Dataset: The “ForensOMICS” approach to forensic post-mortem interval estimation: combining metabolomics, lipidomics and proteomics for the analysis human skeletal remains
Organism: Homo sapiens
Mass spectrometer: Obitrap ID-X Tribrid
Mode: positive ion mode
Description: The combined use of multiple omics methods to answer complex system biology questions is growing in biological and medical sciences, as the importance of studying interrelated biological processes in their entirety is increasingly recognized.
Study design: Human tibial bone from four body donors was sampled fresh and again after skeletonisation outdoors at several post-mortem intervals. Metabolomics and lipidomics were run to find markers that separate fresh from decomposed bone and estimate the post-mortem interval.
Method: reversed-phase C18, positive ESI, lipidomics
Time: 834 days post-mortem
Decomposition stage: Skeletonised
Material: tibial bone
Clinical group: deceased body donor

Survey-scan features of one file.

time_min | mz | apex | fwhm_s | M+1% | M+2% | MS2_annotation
12.25 | 860.770 | 8.8e6 | 7 | 61 | - | TG 51:3, C54H98O6 [M+NH4]+
12.25 | 888.800 | 5.4e6 | 6 | 51 | - |
12.25 | 886.785 | 4.4e6 | 6 | 62 | - | TG 53:4, C56H100O6 [M+NH4]+
12.26 | 914.817 | 1.9e6 | 7 | 61 | 24 |
12.31 | 924.801 | 3.4e6 | 8 | 64 | - | TG 56:6, C59H102O6 [M+NH4]+
12.31 | 952.831 | 2.0e6 | 7 | 57 | - |
12.32 | 898.786 | 4.4e6 | 5 | 59 | - |
12.41 | 853.725 | 4.0e6 | 7 | 57 | 19 | C53H98O6 [M+Na]+
12.42 | 848.770 | 1.1e8 | 6 | 60 | 25 | TG 50:2, C53H98O6 [M+NH4]+
12.42 | 822.755 | 3.9e7 | 6 | 58 | 19 | TG 48:1, C51H96O6 [M+NH4]+
12.42 | 796.739 | 7.8e6 | 5 | 57 | 15 | TG 46:0, C49H94O6 [M+NH4]+
12.42 | 878.806 | 4.9e6 | 9 | 22 | - |
12.42 | 827.710 | 1.6e6 | 6 | 60 | 22 |
12.46 | 874.786 | 2.3e8 | 5 | 62 | 25 |
12.46 | 900.801 | 1.1e8 | 6 | 65 | - |
12.46 | 930.840 | 4.6e6 | 7 | - | - |
12.46 | 916.831 | 1.8e6 | 7 | 71 | - |
12.46 | 835.586 | 1.6e6 | 5 | - | - |
12.46 | 857.599 | 1.3e6 | 3 | 43 | - |
12.51 | 928.832 | 2.0e7 | 7 | 68 | - |
12.51 | 879.741 | 6.5e6 | 9 | 68 | 20 |
12.51 | 905.756 | 4.0e6 | 8 | 67 | 20 |
12.51 | 926.816 | 2.7e6 | 15 | 74 | - | TG 56:5, C59H104O6 [M+NH4]+
12.51 | 931.844 | 1.2e6 | 8 | - | - |
12.52 | 1057.907 | 1.8e6 | 5 | 27 | - |
12.55 | 1055.900 | 4.9e6 | 5 | 81 | - |
12.55 | 1100.958 | 1.8e6 | 4 | 85 | 32 |
12.59 | 811.758 | 1.9e6 | 11 | 31 | - |
12.67 | 867.741 | 1.6e6 | 7 | 62 | - |
12.68 | 862.786 | 2.0e7 | 5 | 61 | - |
12.68 | 888.801 | 1.1e7 | 8 | 63 | - | TG 53:3, C56H102O6 [M+NH4]+
12.68 | 890.815 | 9.7e6 | 7 | 51 | 17 |
12.68 | 836.770 | 9.2e6 | 9 | 60 | 29 | TG 49:1, C52H98O6 [M+NH4]+
12.68 | 916.832 | 4.4e6 | 10 | 67 | 24 |
12.68 | 810.755 | 3.3e6 | 11 | - | - |
12.70 | 914.817 | 1.2e6 | 7 | 75 | - | TG 55:4, C58H104O6 [M+NH4]+
12.87 | 930.847 | 2.5e7 | 8 | 69 | 25 |
12.87 | 881.756 | 8.4e6 | 8 | 60 | 20 |
12.87 | 907.772 | 4.4e6 | 11 | 71 | 25 | C57H104O6 [M+Na]+
12.88 | 876.801 | 3.0e8 | 6 | 62 | 23 | TG 52:2, C55H102O6 [M+NH4]+
12.88 | 902.816 | 1.8e8 | 7 | 65 | - | TG 54:3, C57H104O6 [M+NH4]+
12.88 | 850.786 | 7.3e7 | 6 | 60 | 19 |
12.88 | 603.535 | 1.4e6 | 2 | 29 | - | C39H72O5 [M+H-H2O]+
12.88 | 877.906 | 1.2e6 | 5 | - | - |
12.88 | 814.576 | 1.1e6 | 3 | - | - |
12.93 | 1147.057 | 1.5e6 | 8 | 77 | 71 |
12.94 | 824.770 | 1.5e7 | 6 | 50 | 16 |
12.94 | 1121.041 | 3.2e6 | 6 | 90 | 31 |
12.94 | 855.741 | 1.9e6 | 8 | 64 | 24 |
12.94 | 928.832 | 5.2e6 | 8 | 66 | - | TG 56:4, C59H106O6 [M+NH4]+
12.98 | 666.619 | 3.9e6 | 4 | 56 | 13 | CE 18:2, C45H76O2 [M+NH4]+
12.98 | 369.353 | 2.6e6 | 4 | 29 | - |
12.98 | 694.650 | 1.5e6 | 2 | 36 | 12 |
13.05 | 838.786 | 4.1e6 | 11 | 55 | 17 | TG 49:0, C52H100O6 [M+NH4]+
13.13 | 890.817 | 1.4e7 | 11 | 59 | - | TG 53:2, C56H104O6 [M+NH4]+
13.13 | 918.848 | 5.7e6 | 10 | 57 | 22 | TG 55:2, C58H108O6 [M+NH4]+
13.13 | 895.772 | 1.2e6 | 10 | 68 | 22 | C56H104O6 [M+Na]+
13.15 | 864.802 | 9.3e6 | 11 | 60 | 30 | TG 51:1, C54H102O6 [M+NH4]+
13.15 | 916.833 | 2.7e6 | 8 | 67 | - | TG 55:3, C58H106O6 [M+NH4]+
13.20 | 876.802 | 1.8e7 | 2 | 65 | 26 | TG 52:2, C55H102O6 [M+NH4]+
13.20 | 902.818 | 1.3e7 | 2 | 68 | - | TG 54:3, C57H104O6 [M+NH4]+
13.20 | 850.786 | 5.2e6 | 2 | 56 | - |
13.20 | 930.848 | 2.6e6 | 2 | 60 | - |
13.20 | 824.771 | 1.3e6 | 2 | 54 | - |
13.33 | 958.879 | 2.4e6 | 7 | 68 | 28 |
13.35 | 930.848 | 8.3e6 | 7 | 74 | - |
13.35 | 932.863 | 1.8e7 | 7 | 58 | - | TG 56:2, C59H110O6 [M+NH4]+
13.38 | 909.788 | 4.2e6 | 6 | 65 | 22 | C57H106O6 [M+Na]+
13.38 | 934.870 | 3.7e6 | 7 | 27 | 5 |
13.39 | 904.832 | 7.4e7 | 6 | 62 | - | TG 54:2, C57H106O6 [M+NH4]+
13.39 | 878.817 | 6.0e7 | 6 | 62 | 24 | TG 52:1, C55H104O6 [M+NH4]+
13.39 | 852.801 | 1.7e7 | 5 | 60 | 19 |
13.39 | 883.772 | 3.8e6 | 6 | 60 | 16 | C55H104O6 [M+Na]+
13.39 | 1018.879 | 2.5e6 | 5 | 74 | 28 |
13.42 | 1043.991 | 1.3e6 | 5 | 73 | - |
13.42 | 1039.036 | 1.2e6 | 5 | 67 | 20 |
13.44 | 876.801 | 1.8e6 | 2 | 67 | - |
13.44 | 902.816 | 1.3e6 | 2 | 63 | - |
13.55 | 369.353 | 2.5e6 | 7 | 34 | - | C27H45+
13.61 | 892.832 | 3.9e6 | 11 | 64 | - | TG 53:1, C56H106O6 [M+NH4]+
13.61 | 866.817 | 2.5e6 | 11 | 55 | 16 |
13.61 | 918.848 | 1.6e6 | 7 | 70 | - | TG 55:2, C58H108O6 [M+NH4]+
13.61 | 920.862 | 1.3e6 | 8 | 58 | - |
13.78 | 904.832 | 2.8e6 | 2 | 63 | - |
13.78 | 878.816 | 2.0e6 | 3 | - | - | C55H108NO6+
13.78 | 876.802 | 1.9e6 | 2 | 65 | - | C55H102O6 [M+NH4]+
13.78 | 902.818 | 1.5e6 | 3 | 63 | - | C57H108NO6+
13.85 | 906.848 | 1.7e7 | 5 | 64 | - | TG 54:1, C57H108O6 [M+NH4]+
13.85 | 934.878 | 5.0e6 | 6 | 59 | 21 |
13.85 | 932.864 | 3.6e6 | 7 | 66 | - | TG 56:2, C59H110O6 [M+NH4]+
13.85 | 880.833 | 1.3e7 | 5 | 62 | 19 | TG 52:0, C55H106O6 [M+NH4]+
13.85 | 911.804 | 1.2e6 | 5 | 55 | 21 | C57H108NaO6+
14.00 | 894.848 | 1.2e6 | 10 | 62 | 19 |
14.31 | 908.864 | 3.0e6 | 6 | 59 | 21 | TG 54:0, C57H110O6 [M+NH4]+
14.56 | 708.738 | 2.4e6 | 8 | 62 | 16 |
14.62 | 682.723 | 3.8e6 | 5 | 54 | 13 |
